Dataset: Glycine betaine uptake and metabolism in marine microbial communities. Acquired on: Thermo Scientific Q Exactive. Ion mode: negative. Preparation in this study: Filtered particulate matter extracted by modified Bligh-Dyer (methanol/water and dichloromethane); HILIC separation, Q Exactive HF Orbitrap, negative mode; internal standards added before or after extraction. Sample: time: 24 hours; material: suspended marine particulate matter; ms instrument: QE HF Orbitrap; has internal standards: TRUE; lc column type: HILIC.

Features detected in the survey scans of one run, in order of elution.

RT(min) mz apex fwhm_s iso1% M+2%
7.96 239.106 1.1e5 5 - -
7.96 189.078 9.5e4 6 - -
7.98 142.916 7.0e5 5 - -
7.98 239.140 1.3e5 11 - -
7.98 116.071 1.3e5 13 - -
7.99 184.085 8.5e5 16 - -
7.99 178.815 1.6e5 16 - -
8.01 60.967 7.9e5 8 - -
8.01 257.734 1.8e5 9 - -
8.01 259.732 1.7e5 12 - -
8.02 61.003 6.8e5 7 - -
8.02 61.036 3.0e5 14 - -
8.02 348.870 1.9e5 15 - -
8.04 123.901 2.8e5 24 - -
8.04 346.872 2.4e5 15 - -
8.04 110.035 2.0e5 15 - -
8.04 95.979 1.9e5 45 - -
8.05 213.784 2.9e5 10 - -
8.05 131.083 1.8e5 20 - -
8.05 72.008 1.7e5 41 - -
8.05 158.061 1.2e5 15 - -
8.07 214.783 2.0e5 13 - -
8.07 125.899 9.9e4 19 - -
8.08 216.780 2.5e5 11 - -
8.08 215.781 2.3e5 9 - -
8.08 211.786 1.2e5 10 - -
8.08 88.003 1.2e5 16 - -
8.13 114.018 1.6e5 48 - -
8.13 215.128 1.6e5 13 - -
8.13 218.778 1.4e5 6 - -
8.14 138.874 2.2e5 16 - -
8.14 212.785 1.5e5 8 - -
8.14 63.999 1.4e5 12 - -
8.14 213.073 1.4e5 7 - -
8.14 96.959 1.2e5 39 - -
8.16 167.836 7.9e5 27 - -
8.16 171.831 4.5e5 23 - -
8.16 165.019 3.0e5 38 - -
8.16 136.876 1.9e5 11 - -
8.16 173.828 1.6e5 11 - -
8.17 208.061 1.5e5 31 - -
8.19 94.924 5.2e5 6 - -
8.19 174.828 3.3e5 13 - -
8.19 124.051 1.6e5 9 - -
8.19 122.035 1.5e5 34 - -
8.19 176.825 1.1e5 9 - -
8.21 169.833 8.4e5 29 - -
8.21 130.888 5.5e5 4 - -
8.21 128.891 4.8e5 4 - -
8.21 227.902 2.0e5 37 - -
8.21 137.939 1.3e5 41 - -
8.21 193.050 1.2e5 17 - -
8.21 146.024 7.7e4 6 - -
8.22 132.899 2.0e5 38 - -
8.24 60.983 9.6e5 6 - -
8.24 168.835 7.4e5 21 - -
8.24 172.829 6.1e5 21 - -
8.25 61.017 1.0e6 4 - -
8.25 132.056 8.7e5 9 - -
8.25 92.024 6.1e5 4 - -
8.25 65.013 5.8e5 5 - -
8.25 61.004 4.1e5 8 - -
8.25 121.051 3.5e5 10 - -
8.25 99.019 3.4e5 10 - -
8.25 68.013 3.1e5 23 - -
8.25 65.997 2.3e5 10 - -
8.25 74.023 1.9e5 25 - -
8.25 107.024 1.7e5 46 - -
8.25 97.040 1.5e5 7 - -
8.25 138.066 1.4e5 11 - -
8.27 60.870 5.5e5 14 - -
8.27 208.934 5.1e5 13 - -
8.27 60.957 2.7e5 23 - -
8.27 74.961 1.9e5 26 - -
8.27 182.929 1.6e5 15 - -
8.27 164.839 1.2e5 18 - -
8.27 194.905 1.1e5 18 - -
8.28 210.931 2.5e5 13 - -
8.28 60.974 1.6e5 6 - -
8.30 155.910 7.1e5 23 - -
8.30 61.002 2.5e5 7 - -
8.30 189.078 1.1e5 9 - -
8.33 60.979 1.7e5 15 - -
8.33 100.039 1.0e5 9 - -
8.33 178.858 8.3e4 9 - -
8.35 135.894 3.6e5 41 - -
8.35 159.067 2.3e5 15 - -
8.35 169.097 1.3e5 5 - -
8.35 87.019 9.4e4 38 - -
8.36 136.891 9.2e5 50 - -
8.36 157.907 6.4e5 18 - -
8.36 188.092 1.8e5 19 - -
8.36 137.891 1.6e5 20 - -
8.36 159.905 1.6e5 14 - -
8.36 156.911 1.2e5 14 - -
8.38 151.025 5.3e5 45 - -
8.38 152.883 1.4e5 28 - -
8.38 268.801 1.2e5 20 - -
8.38 284.268 1.1e5 14 - -
8.38 161.045 1.0e5 5 - -
8.38 101.023 7.5e4 9 - -
8.43 60.983 7.4e5 6 - -
8.43 131.889 3.5e5 49 - -
8.43 60.957 2.2e5 24 - -
8.43 227.900 1.5e5 18 - -
8.46 61.036 2.5e5 10 - -
8.47 180.859 1.3e5 46 - -
8.47 178.858 9.3e4 7 - -
8.49 65.013 2.6e5 24 - -
8.49 108.019 9.9e4 19 - -
8.49 174.860 7.6e4 21 - -
8.50 96.921 2.3e5 66 - -
8.50 150.886 1.4e5 33 - -
8.52 65.997 1.3e5 8 - -
8.52 125.035 1.0e5 22 - -
8.54 175.062 1.5e5 11 - -
8.54 173.082 1.1e5 8 - -
8.54 93.008 8.1e4 8 - -
8.57 61.001 8.4e5 8 - -
8.57 122.035 1.4e5 9 - -
8.57 101.023 9.3e4 15 - -
8.57 108.936 8.1e4 7 - -
8.58 169.097 8.7e4 23 - -
8.60 60.869 4.9e5 12 - -
8.60 214.080 1.4e5 22 - -
8.61 61.001 9.4e5 39 - -
8.63 132.867 8.1e5 68 - -
8.63 177.859 9.0e4 41 - -
8.65 180.052 1.3e5 14 - -
8.65 348.870 7.0e4 22 - -
8.66 286.912 1.5e5 40 - -
8.68 246.057 3.5e5 68 - -
8.69 152.001 1.1e5 27 - -
8.71 60.983 7.9e5 21 - -
8.71 189.016 4.0e5 14 - -
8.71 136.012 1.6e5 14 - -
8.71 133.015 1.4e5 13 - -
8.71 232.924 1.1e5 35 - -
8.71 154.042 9.7e4 11 - -
8.71 311.169 6.6e4 4 - -
8.72 107.035 9.1e5 7 - -
8.72 132.056 7.6e5 6 - -
8.72 131.035 4.6e5 4 - -
8.72 145.051 4.5e5 7 - -
8.72 120.056 3.7e5 4 - -
8.72 130.040 3.4e5 5 - -
8.72 118.040 3.3e5 5 - -
8.72 171.067 3.1e5 4 - -
8.72 121.051 3.0e5 6 - -
8.72 186.018 2.9e5 13 - -
8.72 163.062 2.6e5 4 - -
8.72 157.051 2.4e5 5 - -
8.72 144.056 1.8e5 6 - -
8.72 147.067 1.6e5 23 - -
8.72 198.078 1.5e5 7 - -
8.72 191.013 1.5e5 12 - -
8.72 189.077 1.4e5 6 - -
8.72 162.066 1.1e5 6 - -
8.72 188.015 1.0e5 15 - -
8.72 202.073 9.1e4 7 - -
8.72 205.159 7.8e4 27 - -
8.72 138.066 7.3e4 5 - -
8.74 61.011 1.2e5 7 - -
8.74 111.055 1.0e5 23 - -
8.75 83.024 8.1e5 21 - -
8.75 201.113 1.4e5 10 - -
8.75 72.992 9.3e4 57 - -
8.77 134.864 5.7e5 83 - -
8.77 72.008 7.6e4 14 - -
8.78 65.997 1.4e5 14 - -
8.78 213.073 8.3e4 27 - -
8.78 99.969 6.8e4 11 - -
8.80 178.858 8.0e4 29 - -
8.80 157.012 5.4e4 6 - -
8.82 156.997 1.2e5 14 - -
8.82 102.055 5.9e4 21 - -
8.83 196.064 1.2e5 20 - -
8.83 210.059 5.7e4 6 - -
8.83 172.957 5.2e4 12 - -
8.83 141.000 4.8e4 14 - -
8.85 60.967 5.3e5 7 - -
8.88 61.005 8.9e4 18 - -
8.88 128.009 5.2e4 6 - -
8.91 112.998 2.9e5 101 - -
8.91 128.900 1.0e5 40 - -
8.91 100.039 5.3e4 12 - -
8.92 103.014 5.7e4 16 - -
8.94 63.999 8.6e4 10 - -
8.94 169.097 6.1e4 19 - -
8.94 99.925 4.5e4 6 - -
8.95 60.973 7.1e4 7 - -
8.95 90.008 5.2e4 6 - -
8.95 92.049 4.7e4 13 - -
8.95 125.899 4.1e4 26 - -
8.97 61.027 1.2e5 7 - -
8.97 161.045 5.5e4 10 - -
8.97 311.169 4.6e4 15 - -
9.00 99.969 7.4e4 31 - -
9.00 164.839 6.2e4 20 - -
9.02 173.046 5.3e4 11 - -
9.03 291.067 5.7e4 7 - -
9.05 289.070 1.5e5 13 - -
9.05 71.013 8.5e4 24 - -
9.05 72.008 6.6e4 13 - -
9.05 149.046 6.1e4 19 - -
9.05 103.998 4.0e4 6 - -
9.06 152.995 9.1e4 10 - -
9.06 100.970 5.8e4 25 - -
9.06 107.037 5.1e4 18 - -
9.08 60.967 4.4e5 6 - -
9.08 61.017 3.4e5 6 - -
9.08 173.081 1.3e5 14 - -
9.09 248.053 1.4e5 65 - -
9.09 157.011 5.7e4 4 - -
9.09 210.059 4.9e4 10 - -
9.09 286.912 4.1e4 10 - -
9.11 60.983 5.3e5 15 - -
9.11 112.922 2.3e5 46 - -
9.11 97.972 1.6e5 36 - -
9.11 184.062 5.0e4 20 - -
9.11 354.986 5.0e4 10 - -
9.12 60.870 2.8e5 9 - -
9.12 259.936 4.9e4 17 - -
9.12 138.859 4.9e4 22 - -
9.14 61.010 6.4e4 8 - -
9.14 111.055 5.3e4 17 - -
9.16 217.108 8.1e4 11 - -
9.16 460.993 5.9e4 20 - -
9.19 61.001 4.6e5 31 - -
9.20 127.075 1.2e5 13 - -
9.20 412.148 1.1e5 12 - -
9.22 171.066 3.6e5 17 13 -
9.22 61.005 8.4e4 13 - -
9.22 199.170 6.1e4 12 - -
9.22 61.006 5.5e4 7 - -
9.22 90.970 4.0e4 6 - -
9.22 288.877 3.6e4 6 - -
9.23 270.112 7.4e4 12 - -
9.23 105.018 5.4e4 8 - -
9.23 111.926 3.9e4 10 - -
9.23 99.925 3.4e4 13 - -
9.23 120.019 3.4e4 8 - -
9.25 83.024 1.0e6 14 - -
9.25 87.971 3.3e5 14 - -
9.25 61.017 2.6e5 12 - -
9.25 122.035 1.6e5 5 - -
9.25 108.019 9.3e4 20 - -
9.25 124.121 6.4e4 10 - -
9.25 115.014 5.7e4 9 - -
9.25 123.019 5.2e4 14 - -
9.25 121.040 3.8e4 12 - -
9.27 195.976 4.0e5 22 - -
9.27 142.972 3.9e5 22 - -
9.27 89.968 2.3e5 21 - -
9.27 354.986 7.3e4 10 - -
9.27 328.484 5.2e4 11 - -
9.27 127.942 4.8e4 9 - -
9.27 128.009 4.5e4 6 - -
9.27 407.989 4.1e4 8 - -
9.28 193.979 3.0e5 21 - -
9.28 144.969 1.6e5 14 - -
9.28 301.983 9.9e4 22 - -
9.28 106.922 7.9e4 18 - -
9.28 356.983 6.8e4 18 - -
9.28 160.051 3.8e4 10 - -
9.30 303.980 8.3e4 16 - -
9.30 286.880 4.9e4 17 - -
9.30 179.859 4.6e4 10 - -
9.30 91.966 3.9e4 10 - -
9.31 197.973 2.2e5 21 - -
9.31 112.984 1.3e5 38 - -
9.31 125.945 1.1e5 21 - -
9.31 108.919 8.1e4 13 - -
9.31 250.976 8.0e4 15 - -
9.31 199.970 6.9e4 15 - -
9.31 330.481 6.7e4 9 - -
9.31 185.010 4.9e4 5 - -
9.33 60.983 3.8e5 10 - -
9.33 462.989 8.1e4 13 - -
9.33 299.986 5.1e4 10 - -
9.34 140.975 4.2e5 22 - -
9.34 87.971 3.5e5 7 - -
9.34 187.097 3.4e5 13 13 -
9.34 74.939 2.9e5 23 - -
9.34 110.925 2.9e5 53 - -
9.34 97.972 1.6e5 16 - -
9.34 246.982 7.3e4 17 - -
9.34 409.986 6.8e4 10 - -
9.34 355.985 4.8e4 11 - -
9.34 305.977 4.4e4 13 - -
9.36 123.948 1.2e5 12 - -
9.36 245.086 1.0e5 12 - -
9.38 60.983 4.4e5 5 - -
9.38 126.902 1.8e5 40 - -
9.38 179.034 6.9e4 9 - -
9.38 103.998 5.9e4 9 - -
9.38 165.077 3.8e4 5 - -
9.39 208.061 4.2e4 10 - -
9.39 250.049 3.9e4 12 - -
9.41 244.083 7.7e5 14 - -
9.41 193.050 5.9e4 9 - -
9.41 103.014 4.9e4 9 - -
9.42 167.012 3.0e5 11 - -
9.42 61.002 1.8e5 6 - -
9.44 146.866 3.9e5 25 - -
9.44 148.863 1.8e5 7 - -
9.44 137.940 5.6e4 5 - -
9.46 91.029 3.9e5 8 - -
9.46 144.869 3.7e5 38 - -
9.46 92.959 1.5e5 11 - -
9.46 172.028 1.1e5 8 - -
9.46 172.007 7.3e4 18 - -
9.47 96.921 2.2e5 8 - -
9.49 132.867 7.4e5 21 - -
9.49 154.017 6.7e5 10 - -
9.49 134.883 3.7e5 9 - -
9.49 210.931 1.7e5 5 - -
9.49 108.936 8.4e4 6 - -
9.49 88.039 8.4e4 9 - -
9.50 60.870 6.1e5 10 - -
9.50 208.934 3.7e5 8 - -
9.50 162.842 1.6e5 5 - -
9.50 90.009 1.2e5 10 - -
9.50 144.056 1.1e5 12 - -
9.52 136.891 9.5e5 10 - -
9.52 172.829 9.4e5 6 - -
9.52 168.835 9.3e5 7 - -
9.52 169.833 8.1e5 6 - -
9.52 65.013 5.0e5 7 - -
9.52 131.035 4.7e5 13 - -
9.52 174.828 4.1e5 6 - -
9.52 171.830 3.8e5 6 - -
9.52 182.929 3.3e5 3 - -
9.52 186.078 3.1e5 7 - -
9.52 110.035 2.9e5 4 - -
9.52 135.894 2.8e5 10 - -
9.52 116.927 2.3e5 8 - -
9.52 89.023 1.5e5 18 - -
9.52 187.062 1.1e5 11 - -
9.52 125.034 9.1e4 12 - -
9.53 167.836 6.8e5 5 - -
9.53 61.027 3.0e5 8 - -
9.53 117.018 1.1e5 10 - -
9.55 92.024 4.8e5 6 - -
9.55 97.040 1.7e5 7 - -
9.55 108.019 1.2e5 10 - -
9.55 102.055 1.1e5 12 - -
9.55 96.008 9.8e4 7 - -
9.56 61.017 5.5e5 10 - -
9.56 99.019 2.2e5 31 - -
9.56 121.099 1.5e5 11 - -
9.56 100.039 1.4e5 9 - -
9.56 205.159 1.2e5 10 - -
9.56 157.011 1.1e5 12 - -
9.58 346.872 2.4e5 16 - -
9.60 87.044 5.0e5 157 - -
9.60 114.055 1.9e5 8 - -
9.60 213.072 1.6e5 14 - -
9.60 101.023 1.2e5 8 - -
9.60 100.003 1.0e5 18 - -
9.61 210.059 1.9e5 23 - -
9.63 80.916 9.3e5 5 - -
9.63 121.051 9.1e5 6 - -
9.63 78.918 7.4e5 4 - -
9.63 255.233 5.6e5 116 - -
9.63 122.035 5.3e5 10 - -
9.63 175.062 4.8e5 7 - -
9.63 133.051 4.7e5 6 - -
9.63 96.959 4.5e5 7 - -
9.63 283.264 3.9e5 113 - -
9.63 61.002 3.7e5 19 - -
9.63 348.870 2.6e5 9 - -
9.63 237.124 2.2e5 71 - -
9.63 173.082 2.0e5 14 - -
9.63 256.236 1.9e5 16 - -
9.63 161.046 1.9e5 10 - -
9.63 227.897 1.4e5 10 - -
9.64 60.870 7.3e5 4 - -
9.64 61.005 2.7e5 12 - -
9.64 117.018 9.7e4 7 - -
9.66 145.051 7.6e5 8 - -
9.66 157.051 5.1e5 10 - -
9.66 130.040 5.0e5 7 - -
9.66 118.040 4.4e5 12 - -
9.66 61.004 2.9e5 22 - -
9.66 60.979 2.3e5 21 - -
9.66 110.035 2.2e5 7 - -
9.66 227.901 1.9e5 25 - -
9.66 121.040 1.7e5 7 - -
9.66 141.000 9.2e4 8 - -
9.67 109.040 9.8e5 10 - -
9.67 91.029 6.9e5 6 - -
9.67 166.053 6.8e5 86 - -
9.67 120.056 4.6e5 14 - -
9.67 148.051 4.4e5 14 - -
9.67 61.027 3.0e5 16 - -
9.67 147.067 2.0e5 10 - -
9.67 72.008 1.9e5 15 - -
9.67 97.040 1.8e5 7 - -
9.67 187.097 1.5e5 6 - -
